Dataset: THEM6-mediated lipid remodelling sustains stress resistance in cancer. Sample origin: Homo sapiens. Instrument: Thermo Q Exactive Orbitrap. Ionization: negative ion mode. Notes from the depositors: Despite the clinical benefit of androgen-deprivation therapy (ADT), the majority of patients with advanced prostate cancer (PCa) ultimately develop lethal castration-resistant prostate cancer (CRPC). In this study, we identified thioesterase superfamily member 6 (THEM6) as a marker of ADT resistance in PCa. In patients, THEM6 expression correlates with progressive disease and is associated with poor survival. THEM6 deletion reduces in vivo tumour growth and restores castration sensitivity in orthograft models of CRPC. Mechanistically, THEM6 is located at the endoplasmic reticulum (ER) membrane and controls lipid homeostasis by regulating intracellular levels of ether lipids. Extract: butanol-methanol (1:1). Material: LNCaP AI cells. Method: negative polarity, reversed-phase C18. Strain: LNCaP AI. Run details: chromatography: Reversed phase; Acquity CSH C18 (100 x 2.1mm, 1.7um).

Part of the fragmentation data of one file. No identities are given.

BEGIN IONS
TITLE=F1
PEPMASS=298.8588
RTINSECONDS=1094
57.2275 19
60.6490 24
91.3167 99
109.9619 21
178.9402 100
224.0248 24
232.5600 24
END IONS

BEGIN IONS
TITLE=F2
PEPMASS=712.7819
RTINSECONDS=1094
54.8943 11
63.9975 9
68.0293 10
96.9695 100
176.9367 65
194.9474 50
216.9286 16
454.2323 12
END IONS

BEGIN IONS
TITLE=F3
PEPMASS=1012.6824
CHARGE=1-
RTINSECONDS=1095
96.9696 100
176.9366 69
179.0091 41
246.2737 49
531.4562 44
541.3378 44
584.7537 78
701.5809 48
718.7504 68
782.1500 47
END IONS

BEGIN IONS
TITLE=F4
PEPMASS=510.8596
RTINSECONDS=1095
93.0803 7
128.1522 6
198.9182 22
216.9288 100
228.1788 6
278.8866 7
314.9059 34
381.7537 6
450.9153 6
494.2253 6
END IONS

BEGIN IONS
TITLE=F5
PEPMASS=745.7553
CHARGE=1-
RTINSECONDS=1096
73.0566 10
78.9588 21
91.0231 8
96.9696 100
176.9354 18
194.9470 17
198.9176 21
216.9288 21
332.3631 9
END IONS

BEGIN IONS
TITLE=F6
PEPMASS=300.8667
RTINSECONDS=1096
53.0840 5
59.0184 7
65.9574 7
78.9587 100
180.9074 36
202.9326 31
300.8656 13
END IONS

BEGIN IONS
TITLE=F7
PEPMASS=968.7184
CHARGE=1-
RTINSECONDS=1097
78.9587 20
87.0710 16
96.9696 34
109.1021 16
165.9239 17
176.9368 21
281.7932 17
478.8294 25
576.8071 100
863.8588 21
END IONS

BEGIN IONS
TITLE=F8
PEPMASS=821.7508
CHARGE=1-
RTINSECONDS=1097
96.9691 83
176.9361 100
194.9466 50
460.8804 27
512.5953 27
600.2599 31
647.7574 30
662.8405 26
719.1321 29
808.5249 29
END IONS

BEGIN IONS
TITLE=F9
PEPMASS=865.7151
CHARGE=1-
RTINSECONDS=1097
96.9696 100
111.9860 13
198.9188 24
260.0072 13
364.3015 18
406.4028 16
677.2006 15
END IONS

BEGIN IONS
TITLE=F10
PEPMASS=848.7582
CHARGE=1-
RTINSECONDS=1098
78.9589 8
96.9695 15
176.9356 13
194.9465 20
216.9287 14
420.8260 18
438.8344 21
456.8467 100
END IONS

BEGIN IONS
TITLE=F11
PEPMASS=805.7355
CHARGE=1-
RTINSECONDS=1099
71.9841 15
78.9590 18
87.1034 15
96.9696 100
97.9663 18
194.9478 23
198.9185 20
216.9269 20
220.1299 20
538.1755 19
END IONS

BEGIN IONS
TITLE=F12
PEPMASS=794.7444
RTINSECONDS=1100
78.9586 26
96.9696 100
176.9357 36
216.9290 45
298.2525 23
428.3956 24
464.7863 32
526.7390 32
544.7573 77
562.7661 76
END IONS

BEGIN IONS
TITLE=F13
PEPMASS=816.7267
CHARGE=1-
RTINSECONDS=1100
96.9696 100
216.9288 21
362.2137 22
528.9655 22
548.7238 23
566.7360 39
584.7480 30
602.7581 38
646.7076 26
688.6149 22
END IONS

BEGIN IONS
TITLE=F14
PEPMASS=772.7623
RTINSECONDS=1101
96.9694 48
176.9367 13
194.9464 37
216.9290 13
424.7980 35
442.8064 100
460.8177 72
478.8273 64
540.7859 12
576.8028 20
END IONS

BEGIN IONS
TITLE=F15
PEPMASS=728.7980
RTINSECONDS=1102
96.9700 10
164.1518 12
194.9465 16
300.8686 10
318.8765 36
336.8868 100
434.8639 36
END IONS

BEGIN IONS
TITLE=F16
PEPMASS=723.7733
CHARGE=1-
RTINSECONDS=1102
51.0473 11
78.9589 18
86.0486 12
96.9696 100
176.9363 77
194.9463 61
248.7638 17
317.9961 17
363.9273 17
END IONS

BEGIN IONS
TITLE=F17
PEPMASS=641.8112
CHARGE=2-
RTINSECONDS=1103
96.9697 57
176.9368 71
194.9466 100
216.9285 19
314.9039 14
544.7548 43
562.7645 17
580.7781 49
598.7892 50
696.7662 42
END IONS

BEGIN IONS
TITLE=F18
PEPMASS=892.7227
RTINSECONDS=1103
77.9787 19
96.9697 41
153.0996 23
176.9367 20
261.1439 20
464.7909 33
537.6576 22
544.7540 33
580.7794 44
598.7885 100
END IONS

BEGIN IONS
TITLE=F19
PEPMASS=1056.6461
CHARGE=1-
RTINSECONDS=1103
96.9696 89
169.8396 61
260.9970 70
266.0819 65
690.6850 100
700.1348 76
892.0430 73
END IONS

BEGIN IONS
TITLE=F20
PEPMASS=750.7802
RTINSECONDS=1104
96.9697 28
176.9362 10
194.9466 28
216.9270 9
318.8765 22
336.8876 10
402.8139 25
420.8245 45
438.8376 39
456.8471 100
END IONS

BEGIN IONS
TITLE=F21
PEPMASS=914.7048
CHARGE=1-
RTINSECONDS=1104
78.9590 45
96.9697 100
167.2069 28
176.9361 45
409.8479 27
584.7451 38
620.7761 82
664.7117 33
758.5455 25
865.0535 29
END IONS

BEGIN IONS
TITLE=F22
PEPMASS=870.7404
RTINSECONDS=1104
176.9361 28
194.9462 60
337.7327 29
397.4777 25
460.8162 48
478.8294 100
576.8025 53
632.7728 28
743.9372 27
END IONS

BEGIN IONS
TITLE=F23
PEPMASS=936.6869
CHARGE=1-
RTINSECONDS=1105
78.9586 67
96.9694 100
102.8627 42
134.8407 44
225.0948 48
254.9522 53
496.0236 44
541.9390 50
694.4474 52
872.7841 57
END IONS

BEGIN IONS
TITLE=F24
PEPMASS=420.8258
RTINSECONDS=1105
72.9583 87
154.0623 98
210.1133 94
337.2007 100
END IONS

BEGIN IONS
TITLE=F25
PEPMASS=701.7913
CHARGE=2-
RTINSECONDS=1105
96.9695 22
176.9365 50
194.9469 100
216.9274 16
584.7507 19
620.7667 20
718.7440 51
743.1821 14
759.3047 14
1250.0399 15
END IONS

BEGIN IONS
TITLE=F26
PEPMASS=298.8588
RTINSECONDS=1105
56.2849 44
60.2560 54
67.9001 49
91.3240 100
178.9419 65
180.3789 63
298.8576 75
END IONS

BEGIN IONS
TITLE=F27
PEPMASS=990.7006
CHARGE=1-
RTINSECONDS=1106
78.9587 70
96.9699 81
113.1184 55
206.2642 66
240.2999 68
394.6786 68
456.8063 68
598.7868 100
END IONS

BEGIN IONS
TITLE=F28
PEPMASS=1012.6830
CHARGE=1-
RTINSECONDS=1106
96.9696 100
216.9293 80
381.3695 68
454.9778 72
667.3956 70
END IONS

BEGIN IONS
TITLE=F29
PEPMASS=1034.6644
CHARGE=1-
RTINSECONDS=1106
74.0846 56
94.0691 60
142.0073 68
225.8175 69
373.9785 79
552.5555 81
704.7121 74
709.8198 100
794.3750 73
END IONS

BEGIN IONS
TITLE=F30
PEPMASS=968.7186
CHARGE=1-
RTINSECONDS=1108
86.0586 22
128.8749 26
194.9471 53
512.6726 28
576.8055 100
END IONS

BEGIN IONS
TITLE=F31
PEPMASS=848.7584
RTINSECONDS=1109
63.9864 13
87.8884 15
108.1435 18
194.9469 30
216.9287 22
249.2574 16
438.8366 48
456.8467 100
576.9897 24
END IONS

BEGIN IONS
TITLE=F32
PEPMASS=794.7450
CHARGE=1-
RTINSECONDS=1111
61.9295 18
96.9695 100
111.1315 26
177.9221 24
192.8188 28
464.7856 29
526.7428 50
536.1695 27
544.7587 93
580.7773 44
END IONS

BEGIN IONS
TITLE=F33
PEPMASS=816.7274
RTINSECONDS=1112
96.9695 100
214.7849 48
238.0573 50
320.8468 44
345.2020 47
END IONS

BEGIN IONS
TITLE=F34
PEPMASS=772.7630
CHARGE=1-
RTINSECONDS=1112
96.9697 65
176.9367 32
194.9473 28
420.8314 20
424.7991 28
442.8074 100
460.8168 67
474.8376 19
478.8275 86
673.5063 18
END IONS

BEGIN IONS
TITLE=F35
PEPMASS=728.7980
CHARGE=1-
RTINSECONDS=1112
75.9091 14
96.9690 18
176.9358 21
216.9284 21
234.0930 15
318.8774 68
336.8880 100
434.8623 17
608.9932 16
725.1265 15
END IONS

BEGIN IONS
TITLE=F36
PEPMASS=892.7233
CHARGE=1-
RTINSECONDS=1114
87.9954 55
96.9694 80
183.8872 59
410.4449 57
544.7599 80
562.7726 100
567.5475 71
598.7845 84
END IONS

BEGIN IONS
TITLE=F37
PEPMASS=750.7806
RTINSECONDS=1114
96.9696 17
151.0579 11
176.9365 14
194.9474 28
216.9281 13
318.8774 13
402.8131 15
420.8236 48
438.8360 56
456.8467 100
END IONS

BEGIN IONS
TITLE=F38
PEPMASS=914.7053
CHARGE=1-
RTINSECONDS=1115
96.9695 100
134.1462 78
198.9192 72
255.0763 88
310.2227 89
522.8638 83
602.7651 81
897.4945 82
END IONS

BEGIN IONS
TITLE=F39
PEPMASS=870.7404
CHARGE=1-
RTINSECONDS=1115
96.9696 55
151.9974 45
154.9264 49
194.9475 52
343.6542 54
460.8183 93
478.8271 100
576.8096 81
END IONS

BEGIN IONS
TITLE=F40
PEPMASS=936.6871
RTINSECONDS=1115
77.0539 57
96.9696 100
259.7130 58
277.0959 62
312.2367 73
END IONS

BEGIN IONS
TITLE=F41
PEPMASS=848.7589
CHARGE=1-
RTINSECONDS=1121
60.0221 21
96.9698 28
101.8533 21
111.0543 22
438.8350 38
456.8473 100
589.0393 28
828.9449 24
END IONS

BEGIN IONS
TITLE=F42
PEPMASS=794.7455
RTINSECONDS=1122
78.9586 52
96.9697 81
194.9472 53
383.7343 51
394.0127 53
464.7923 77
482.1864 61
526.7393 75
544.7575 100
545.7405 64
END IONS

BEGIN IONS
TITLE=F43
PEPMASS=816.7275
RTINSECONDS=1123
79.9769 22
96.9697 100
119.8641 24
217.7561 25
566.7398 34
623.2305 30
657.3698 27
END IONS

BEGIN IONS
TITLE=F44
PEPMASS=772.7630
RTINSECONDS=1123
96.9696 44
300.7545 25
316.2256 23
320.8128 23
406.3486 24
442.8083 100
460.8158 81
478.8306 100
540.7830 26
END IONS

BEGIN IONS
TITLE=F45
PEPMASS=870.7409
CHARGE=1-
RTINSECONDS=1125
61.4557 72
77.2030 74
133.8405 84
223.7105 84
460.8118 100
END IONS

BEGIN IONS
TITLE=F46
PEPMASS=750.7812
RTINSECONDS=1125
96.9695 36
194.9473 21
216.9297 16
245.9926 9
263.1615 9
319.0821 10
420.8224 20
438.8358 48
456.8464 100
540.9128 9
END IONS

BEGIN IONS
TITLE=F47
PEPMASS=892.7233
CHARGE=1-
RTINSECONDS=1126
63.0701 56
96.9693 89
214.7875 52
311.3734 61
361.3272 62
384.6641 55
580.7776 86
598.7863 100
783.0198 70
808.8188 76
END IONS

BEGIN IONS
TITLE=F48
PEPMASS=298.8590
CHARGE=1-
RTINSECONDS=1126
59.1144 12
59.4869 12
64.0956 15
64.3213 13
80.8810 16
91.3242 100
131.4861 17
190.5732 14
280.8473 22
END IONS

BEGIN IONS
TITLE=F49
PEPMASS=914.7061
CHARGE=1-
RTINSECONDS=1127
96.8793 86
176.2168 79
194.9460 100
206.9622 89
352.0509 84
369.3679 76
541.4090 93
END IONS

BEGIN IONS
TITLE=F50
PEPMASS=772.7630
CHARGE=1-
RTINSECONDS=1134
54.8925 21
96.9698 24
194.9466 43
424.7969 34
442.8092 45
460.8183 100
478.8235 33
695.0497 25
END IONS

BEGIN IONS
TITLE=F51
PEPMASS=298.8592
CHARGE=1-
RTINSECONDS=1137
133.8328 70
154.1279 69
236.2357 80
298.8586 100
END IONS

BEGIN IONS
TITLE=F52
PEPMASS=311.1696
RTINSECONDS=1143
52.2064 2
53.6707 2
67.1397 2
124.0630 2
137.5416 2
232.3451 3
311.1692 100
END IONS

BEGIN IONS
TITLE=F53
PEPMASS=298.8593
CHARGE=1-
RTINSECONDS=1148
70.1008 39
139.0527 44
220.0325 41
247.0074 46
280.8485 56
298.8590 100
END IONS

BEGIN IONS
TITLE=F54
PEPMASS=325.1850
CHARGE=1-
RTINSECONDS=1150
55.1769 3
58.7706 2
62.6812 3
64.9918 2
66.6041 3
77.7058 3
91.3239 5
120.9572 2
206.2926 3
325.1847 100
END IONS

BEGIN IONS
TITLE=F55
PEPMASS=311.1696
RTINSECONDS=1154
104.9277 2
163.8553 2
220.9914 2
311.1692 100
END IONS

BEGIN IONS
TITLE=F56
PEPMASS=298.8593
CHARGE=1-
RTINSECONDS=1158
54.4855 36
58.6325 38
62.0562 42
62.3026 40
62.8983 36
63.7399 36
64.1932 35
64.8471 40
155.5757 44
298.8589 100
END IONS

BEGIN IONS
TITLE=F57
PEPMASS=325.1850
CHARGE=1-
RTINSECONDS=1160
54.0635 2
90.1148 2
322.9672 2
325.1845 100
END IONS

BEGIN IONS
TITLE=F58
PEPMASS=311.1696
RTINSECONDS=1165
82.9824 1
132.1741 1
238.1063 2
244.9210 2
262.9596 1
311.1691 100
END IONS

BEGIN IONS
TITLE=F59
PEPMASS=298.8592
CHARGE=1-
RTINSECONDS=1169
56.0331 62
87.8851 71
245.8277 74
284.1043 80
298.8624 100
END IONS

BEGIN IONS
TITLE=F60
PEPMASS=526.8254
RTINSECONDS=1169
58.5527 3
72.6639 3
97.4792 4
98.5912 4
103.4445 3
157.3017 3
294.8492 22
312.8606 100
330.8712 51
END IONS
